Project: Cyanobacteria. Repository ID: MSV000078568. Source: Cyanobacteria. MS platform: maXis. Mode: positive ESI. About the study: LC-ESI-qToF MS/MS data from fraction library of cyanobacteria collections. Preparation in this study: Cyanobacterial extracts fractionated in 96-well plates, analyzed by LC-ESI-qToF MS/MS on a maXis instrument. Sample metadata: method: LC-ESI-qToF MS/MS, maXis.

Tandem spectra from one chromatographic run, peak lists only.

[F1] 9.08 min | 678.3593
# Abundant (50-100%)
584.338,660.353,661.357
# Less abundant (10-50%)
473.234,515.239,585.338,600.332,601.339,662.358,678.366

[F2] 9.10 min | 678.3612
# Abundant (50-100%)
660.354
# Less abundant (10-50%)
473.233,584.339,585.338,600.333,601.334,661.355,662.359,678.358
# Low abundance (0-10%)
628.321

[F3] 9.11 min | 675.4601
# Abundant (50-100%)
584.336,600.334,660.355
# Less abundant (10-50%)
473.235,585.339,601.339,628.331,661.354,662.353,675.464

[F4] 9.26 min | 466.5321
# Abundant (50-100%)
466.533
# Low abundance (0-10%)
175.119,215.078,226.945,295.208,332.010,342.805,396.982,428.798,441.717

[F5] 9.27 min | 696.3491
# Abundant (50-100%)
636.331,637.334,696.354
# Less abundant (10-50%)
226.953,362.929,601.336,638.339,664.324,665.316,692.387

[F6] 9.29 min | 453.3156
# Abundant (50-100%)
453.317
# Low abundance (0-10%)
174.863,184.888,184.972,205.770,220.905,347.694,376.231,399.699,428.379

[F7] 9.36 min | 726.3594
# Abundant (50-100%)
634.317,708.355,709.357
# Less abundant (10-50%)
618.322,619.325,635.318,710.368,726.366
# Low abundance (0-10%)
473.233,474.234

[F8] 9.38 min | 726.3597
# Abundant (50-100%)
708.355,709.358
# Less abundant (10-50%)
618.324,619.321,634.317,635.319,636.336,662.316,710.355,726.366

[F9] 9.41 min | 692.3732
# Abundant (50-100%)
584.338,674.370,675.373
# Less abundant (10-50%)
473.229,585.343,600.332,601.330,602.334,628.323,676.366

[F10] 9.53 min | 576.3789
# Abundant (50-100%)
576.386
# Less abundant (10-50%)
73.106,182.087,183.028,226.867,328.873,533.107,567.171,574.255,574.441

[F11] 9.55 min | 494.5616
# Abundant (50-100%)
494.565
# Low abundance (0-10%)
97.096,112.044,166.093,226.949,255.112,288.921,356.895,454.193,492.514

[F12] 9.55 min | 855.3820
# Abundant (50-100%)
855.388
# Less abundant (10-50%)
200.951,339.031,603.126,694.199,708.377,726.407,781.643,811.390,837.379

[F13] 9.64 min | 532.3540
# Abundant (50-100%)
532.357
# Less abundant (10-50%)
226.949,530.519
# Low abundance (0-10%)
115.075,276.158,489.804,498.902,521.376,529.361,529.894

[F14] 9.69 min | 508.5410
# Abundant (50-100%)
508.544
# Less abundant (10-50%)
133.087,168.095,192.897,216.084,256.263,284.304,312.804,467.353,500.851

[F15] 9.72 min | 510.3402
# Abundant (50-100%)
508.552,510.340
# Less abundant (10-50%)
160.093,232.125,238.140,456.377,467.300,499.360
# Low abundance (0-10%)
219.868,253.294

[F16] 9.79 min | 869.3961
# Abundant (50-100%)
869.404
# Less abundant (10-50%)
226.954
# Low abundance (0-10%)
285.130,310.920,386.966,488.140,617.128,716.298,741.406,801.900

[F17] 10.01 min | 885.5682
# Abundant (50-100%)
495.299
# Less abundant (10-50%)
226.947,410.468,413.265,494.565,495.558,496.308,497.311,775.541,881.568

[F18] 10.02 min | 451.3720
# Abundant (50-100%)
451.374
# Less abundant (10-50%)
288.940,356.264,413.269
# Low abundance (0-10%)
253.884,379.768,400.738,414.270,435.087,449.257

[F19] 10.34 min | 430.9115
# Abundant (50-100%)
226.951
# Less abundant (10-50%)
158.964,182.896,184.891,320.881
# Low abundance (0-10%)
157.010,158.834,218.248,348.273,429.322

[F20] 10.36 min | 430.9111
# Abundant (50-100%)
226.952
# Less abundant (10-50%)
158.964,227.959,294.936,362.936
# Low abundance (0-10%)
184.889,221.151,229.881,252.879,311.291

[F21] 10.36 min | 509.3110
# Abundant (50-100%)
509.313
# Less abundant (10-50%)
182.125,188.981,251.104,256.263,372.942,415.782,453.802,502.768,507.539

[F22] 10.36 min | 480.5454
# Abundant (50-100%)
480.549
# Low abundance (0-10%)
133.085,158.962,228.263,242.285,270.325,275.028,408.758,413.286,429.331

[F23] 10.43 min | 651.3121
# Abundant (50-100%)
651.315
# Less abundant (10-50%)
226.954,578.288,579.291,580.292
# Low abundance (0-10%)
435.220,477.223,478.229,549.265,564.268

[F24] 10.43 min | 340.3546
# Abundant (50-100%)
340.356
# Less abundant (10-50%)
338.335
# Low abundance (0-10%)
121.119,145.028,227.175,244.142,247.859,266.863,311.207,322.315

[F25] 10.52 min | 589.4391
# Abundant (50-100%)
589.443
# Low abundance (0-10%)
184.887,218.086,226.952,243.117,337.155,456.841,553.879,587.407,587.490

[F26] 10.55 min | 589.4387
# Abundant (50-100%)
589.441
# Low abundance (0-10%)
158.964,216.926,226.954,252.874,456.849,585.889,587.417,587.546,587.629

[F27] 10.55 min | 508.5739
# Abundant (50-100%)
508.577
# Less abundant (10-50%)
226.949,306.893
# Low abundance (0-10%)
184.058,242.279,270.881,308.905,336.806,374.284,469.804

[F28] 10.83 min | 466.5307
# Abundant (50-100%)
466.533
# Less abundant (10-50%)
242.279,357.308,453.413,463.770
# Low abundance (0-10%)
158.961,223.117,227.962,242.301,400.814

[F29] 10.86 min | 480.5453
# Abundant (50-100%)
480.549
# Low abundance (0-10%)
140.961,209.044,242.295,242.934,271.317,345.012,408.967,415.948,422.226

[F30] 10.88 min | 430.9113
# Abundant (50-100%)
226.951
# Less abundant (10-50%)
158.967,184.886,320.861,428.309,429.324
# Low abundance (0-10%)
177.123,227.954,252.872,320.746

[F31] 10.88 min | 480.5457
# Abundant (50-100%)
480.550
# Low abundance (0-10%)
111.004,242.283,252.876,264.256,368.107,371.166,477.326,477.524,478.535

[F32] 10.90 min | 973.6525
# Abundant (50-100%)
226.951
# Less abundant (10-50%)
362.925,430.907,566.890,634.865,702.863,719.436,720.433,838.828,973.659

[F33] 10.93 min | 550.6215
# Abundant (50-100%)
550.621
# Less abundant (10-50%)
159.114,391.334
# Low abundance (0-10%)
226.968,254.276,282.306,441.285,464.528,481.072,548.340

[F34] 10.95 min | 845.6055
# Abundant (50-100%)
845.608
# Less abundant (10-50%)
226.947,279.084,297.096,842.645,843.649
# Low abundance (0-10%)
207.101,242.921,251.090,280.092

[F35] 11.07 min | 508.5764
# Abundant (50-100%)
508.580
# Low abundance (0-10%)
228.227,256.264,271.914,306.905,308.895,321.930,459.225,467.287,506.537

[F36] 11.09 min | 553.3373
# Abundant (50-100%)
497.279
# Less abundant (10-50%)
441.219,498.284,499.287,550.628,551.631
# Low abundance (0-10%)
298.351,385.156,442.223,516.298

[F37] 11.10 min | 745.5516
# Abundant (50-100%)
745.554
# Less abundant (10-50%)
226.953,362.927,521.306,583.888,633.437,709.382,709.512,710.379,743.504

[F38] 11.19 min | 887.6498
# Abundant (50-100%)
887.657
# Less abundant (10-50%)
158.963,775.526
# Low abundance (0-10%)
226.952,335.216,379.908,396.233,566.902,577.284,583.869

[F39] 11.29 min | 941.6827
# Abundant (50-100%)
226.952,374.164
# Less abundant (10-50%)
256.173,336.938,362.931,656.422,667.066,768.536,828.550,894.599

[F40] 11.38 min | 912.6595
# Abundant (50-100%)
912.666
# Less abundant (10-50%)
158.964,226.950,293.176,351.125,362.926,532.369,658.468,771.555,845.621

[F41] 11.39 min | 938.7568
# Abundant (50-100%)
226.950,362.930
# Less abundant (10-50%)
374.159,430.914,504.242,619.479,634.886,693.304,702.863,880.661

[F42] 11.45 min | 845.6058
# Abundant (50-100%)
845.609
# Less abundant (10-50%)
226.951,251.095,279.087,280.091,297.099,673.461,785.586
# Low abundance (0-10%)
233.079,843.643

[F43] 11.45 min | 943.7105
# Abundant (50-100%)
940.685
# Less abundant (10-50%)
226.952,373.668,447.899,494.561,762.327,803.432,941.693,941.764,943.717

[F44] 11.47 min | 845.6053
# Abundant (50-100%)
845.615
# Less abundant (10-50%)
226.952,279.085,297.098,733.489,785.596,843.669,844.095
# Low abundance (0-10%)
233.084,362.920

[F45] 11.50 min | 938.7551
# Abundant (50-100%)
226.952
# Less abundant (10-50%)
362.932,372.916,374.177,388.848,430.914,498.902,634.882,702.875,936.769

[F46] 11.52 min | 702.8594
# Abundant (50-100%)
158.965,226.953,430.916
# Less abundant (10-50%)
227.959,362.927,431.928,498.901,566.886,698.985,699.488

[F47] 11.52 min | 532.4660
# Abundant (50-100%)
226.949
# Less abundant (10-50%)
157.975,224.201,227.949,297.820,356.234,483.289,529.388,529.511,532.472

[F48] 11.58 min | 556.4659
# Abundant (50-100%)
556.469
# Less abundant (10-50%)
226.957,254.293,352.795,352.897,376.834,481.234,553.381,554.387
# Low abundance (0-10%)
129.070

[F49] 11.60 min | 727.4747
# Abundant (50-100%)
685.434
# Less abundant (10-50%)
686.436,727.482
# Low abundance (0-10%)
226.951,362.938,628.836,683.466,685.515,685.586,687.443

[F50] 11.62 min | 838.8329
# Abundant (50-100%)
226.951
# Less abundant (10-50%)
158.963,227.955,362.925,430.918,498.902,566.890,634.881,702.870
# Low abundance (0-10%)
835.629

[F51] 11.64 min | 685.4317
# Abundant (50-100%)
685.436
# Low abundance (0-10%)
684.172,685.718

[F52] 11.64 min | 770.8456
# Abundant (50-100%)
226.951,430.912
# Less abundant (10-50%)
108.080,158.962,294.929,498.896,566.882,634.876,702.861,770.850

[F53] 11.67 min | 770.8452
# Abundant (50-100%)
226.952
# Less abundant (10-50%)
108.081,158.963,362.928,430.916,469.921,498.905,566.891,634.880,726.372

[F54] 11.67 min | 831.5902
# Abundant (50-100%)
831.596
# Less abundant (10-50%)
158.959,226.953,430.908,607.352,719.470,720.458
# Low abundance (0-10%)
267.092,425.149,625.801

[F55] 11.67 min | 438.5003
# Abundant (50-100%)
438.507
# Less abundant (10-50%)
401.221
# Low abundance (0-10%)
111.025,158.954,226.942,252.795,301.079,321.199,404.305,419.349

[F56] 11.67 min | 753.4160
# Abundant (50-100%)
685.437
# Less abundant (10-50%)
158.965,226.953,686.440,687.443,709.383,710.383,711.378,712.375,753.422

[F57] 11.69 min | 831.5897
# Abundant (50-100%)
831.599
# Less abundant (10-50%)
134.007,226.957,239.090,419.802,607.335,694.829,719.477,720.476,773.594

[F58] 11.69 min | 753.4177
# Abundant (50-100%)
685.436
# Less abundant (10-50%)
686.440,710.383,711.384,712.384,753.420
# Low abundance (0-10%)
226.950,685.864,687.442,709.381

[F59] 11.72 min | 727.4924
# Abundant (50-100%)
685.437
# Less abundant (10-50%)
686.439,687.440
# Low abundance (0-10%)
688.443,703.441

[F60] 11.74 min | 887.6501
# Abundant (50-100%)
887.656
# Less abundant (10-50%)
158.961,226.950,362.925,775.528,776.544,885.549
# Low abundance (0-10%)
430.907,447.899,557.280

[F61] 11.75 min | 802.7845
# Abundant (50-100%)
226.951
# Less abundant (10-50%)
136.111,137.107,146.117,158.961,228.958,362.922,430.911,498.903,566.883

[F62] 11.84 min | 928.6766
# Abundant (50-100%)
226.953,430.916,924.722,926.665,928.684
# Less abundant (10-50%)
158.960,288.162,925.532,925.635,926.529

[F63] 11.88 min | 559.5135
# Abundant (50-100%)
559.520
# Less abundant (10-50%)
557.437
# Low abundance (0-10%)
181.156,226.953,318.330,352.812,425.127,526.844,556.558,557.490

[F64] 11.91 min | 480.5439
# Abundant (50-100%)
480.550
# Less abundant (10-50%)
478.525
# Low abundance (0-10%)
156.176,159.861,200.165,284.289,343.115,344.137,371.141,477.500

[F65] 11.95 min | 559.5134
# Abundant (50-100%)
559.515
# Less abundant (10-50%)
226.948
# Low abundance (0-10%)
158.962,180.089,287.008,352.890,445.435,478.379,555.832,557.568

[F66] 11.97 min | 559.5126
# Abundant (50-100%)
559.516
# Low abundance (0-10%)
284.965,352.905,515.503,524.357,553.636,555.862,556.341,556.839,557.505

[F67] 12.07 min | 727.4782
# Abundant (50-100%)
685.432,686.435
# Less abundant (10-50%)
687.438,727.480
# Low abundance (0-10%)
317.935,362.925,615.020,686.160,688.449,718.481

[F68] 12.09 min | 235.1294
# Abundant (50-100%)
235.130
# Low abundance (0-10%)
122.056,123.056,135.051,136.060,163.197

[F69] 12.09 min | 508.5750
# Abundant (50-100%)
508.576
# Less abundant (10-50%)
270.314,372.165,506.568
# Low abundance (0-10%)
197.991,226.959,286.312,370.960,371.173,409.824

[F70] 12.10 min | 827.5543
# Abundant (50-100%)
759.570,760.571
# Less abundant (10-50%)
158.966,226.951,286.986,352.979,430.909,647.435,719.463,761.578

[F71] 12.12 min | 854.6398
# Abundant (50-100%)
854.640
# Less abundant (10-50%)
158.965,226.952,630.398,743.516
# Low abundance (0-10%)
147.121,566.898,583.890,742.527,744.548

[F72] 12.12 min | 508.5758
# Abundant (50-100%)
508.579
# Less abundant (10-50%)
226.947,311.256,362.924,445.018,506.535
# Low abundance (0-10%)
258.288,269.206,333.262,504.826

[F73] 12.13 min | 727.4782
# Abundant (50-100%)
685.433,686.436
# Less abundant (10-50%)
687.438,727.489
# Low abundance (0-10%)
139.975,151.033,158.959,537.619,577.388,641.358

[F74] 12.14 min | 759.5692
# Abundant (50-100%)
759.575
# Less abundant (10-50%)
647.450
# Low abundance (0-10%)
226.949,423.198,535.324,536.329,648.454,649.454,756.529,757.037

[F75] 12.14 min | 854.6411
# Abundant (50-100%)
854.648
# Less abundant (10-50%)
226.953,362.934,630.394,742.535
# Low abundance (0-10%)
146.114,158.966,719.864,744.534,755.552

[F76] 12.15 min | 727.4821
# Abundant (50-100%)
685.438
# Less abundant (10-50%)
226.949,686.441,687.438,727.487
# Low abundance (0-10%)
158.961,452.182,524.832,548.320,685.512

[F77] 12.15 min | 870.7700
# Abundant (50-100%)
226.951
# Less abundant (10-50%)
158.967,227.149,362.922,430.919,498.903,566.893,584.894,865.827,868.578

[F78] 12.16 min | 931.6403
# Abundant (50-100%)
323.113,928.686,931.643
# Less abundant (10-50%)
226.950,287.096,305.100,324.120,871.646,927.686,929.689

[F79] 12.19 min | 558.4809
# Abundant (50-100%)
558.485
# Low abundance (0-10%)
226.954,282.323,352.924,422.898,445.443,554.884,555.367,556.852,556.975

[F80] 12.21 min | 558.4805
# Abundant (50-100%)
558.488
# Low abundance (0-10%)
158.965,253.906,272.279,286.978,294.935,352.899,362.937,409.463,544.830

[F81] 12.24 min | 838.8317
# Abundant (50-100%)
226.954,362.926,702.860
# Less abundant (10-50%)
158.963,294.944,430.916,498.900,566.880,770.844,838.841

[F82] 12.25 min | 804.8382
# Abundant (50-100%)
226.953
# Less abundant (10-50%)
146.118,227.953,362.928,430.916,498.903,566.889,634.879,642.920,702.858

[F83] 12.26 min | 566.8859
# Abundant (50-100%)
226.953,362.927,430.915
# Less abundant (10-50%)
158.964,282.315,294.938,564.632
# Low abundance (0-10%)
254.903,295.949,359.000

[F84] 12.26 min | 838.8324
# Abundant (50-100%)
226.951
# Less abundant (10-50%)
294.934,362.926,430.915,566.888,634.871,635.883,702.866,770.860
# Low abundance (0-10%)
498.901

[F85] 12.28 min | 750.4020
# Abundant (50-100%)
709.375,711.377
# Less abundant (10-50%)
226.951,710.377,712.379,746.551,746.838,747.846
# Low abundance (0-10%)
362.931,430.922

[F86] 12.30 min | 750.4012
# Abundant (50-100%)
709.376
# Less abundant (10-50%)
226.952,710.385,711.377,712.382
# Low abundance (0-10%)
430.906,498.907,713.379,746.862,747.845

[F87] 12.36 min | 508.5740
# Abundant (50-100%)
508.578
# Less abundant (10-50%)
441.155,471.827,505.519
# Low abundance (0-10%)
168.010,226.950,254.283,284.294,359.825,477.316

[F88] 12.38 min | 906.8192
# Abundant (50-100%)
226.951,362.926
# Less abundant (10-50%)
158.964,430.919,498.899,566.886,634.873,702.863,770.855,903.561

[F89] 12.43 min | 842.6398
# Abundant (50-100%)
226.952,842.648
# Less abundant (10-50%)
158.963,279.086,430.916,702.872,733.475,734.494,770.849,785.586

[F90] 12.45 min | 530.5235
# Abundant (50-100%)
226.949,530.528
# Less abundant (10-50%)
158.964,528.552
# Low abundance (0-10%)
275.936,305.167,362.924,363.926,460.924,521.872

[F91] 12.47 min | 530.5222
# Abundant (50-100%)
530.526
# Less abundant (10-50%)
226.950
# Low abundance (0-10%)
158.966,251.782,294.941,362.922,430.913,432.930,528.477,528.538

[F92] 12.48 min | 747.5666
# Abundant (50-100%)
709.380
# Less abundant (10-50%)
710.383,711.380
# Low abundance (0-10%)
299.026,634.450,693.341,694.362,712.379,745.563,747.572

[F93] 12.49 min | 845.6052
# Abundant (50-100%)
845.612
# Less abundant (10-50%)
297.093,785.590,842.644
# Low abundance (0-10%)
146.118,226.953,279.089,561.341,673.467,786.588

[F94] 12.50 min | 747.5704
# Abundant (50-100%)
709.380
# Less abundant (10-50%)
710.385,711.380
# Low abundance (0-10%)
200.960,226.951,430.913,635.450,693.349,745.556,747.570
